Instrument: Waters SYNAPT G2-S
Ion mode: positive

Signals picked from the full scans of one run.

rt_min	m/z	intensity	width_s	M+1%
12.38	166.134	3.2e2	72	-
12.38	343.175	2.9e2	36	-
12.38	244.124	2.5e2	41	-
12.38	217.130	2.4e2	36	-
12.38	219.123	1.9e2	33	-
12.46	139.123	5.1e2	218	-
12.46	677.472	4.2e2	43	-
12.46	705.130	3.1e2	31	-
12.46	788.586	2.9e2	56	-
12.46	231.251	2.1e2	44	-
12.46	691.499	2.1e2	48	-
12.46	448.888	1.9e2	64	-
12.52	138.103	1.1e3	210	-
12.52	216.129	5.7e2	81	-
12.52	289.067	4.0e2	56	-
12.52	718.842	3.9e2	33	-
12.52	318.123	3.9e2	35	-
12.52	149.108	3.7e2	242	-
12.52	122.072	3.7e2	36	-
12.52	226.157	3.6e2	31	-
12.52	168.113	3.5e2	60	-
12.52	413.324	2.6e2	31	-
12.52	272.153	2.5e2	28	-
12.60	261.131	1.2e3	249	-
12.60	333.095	6.8e2	68	-
12.60	236.167	6.4e2	117	-
12.60	696.007	6.4e2	20	-
12.60	178.135	4.7e2	76	-
12.60	135.092	3.8e2	76	-
12.60	206.191	3.4e2	61	-
12.60	203.129	2.6e2	72	-
12.60	162.998	2.1e2	36	-
12.60	624.846	2.1e2	41	-
12.65	137.108	1.0e3	63	-
12.65	124.076	4.3e2	44	-
12.65	187.144	3.6e2	60	-
12.65	179.118	3.5e2	165	-
12.65	299.185	3.2e2	36	-
12.65	844.783	2.9e2	20	-
12.65	251.125	2.8e2	48	-
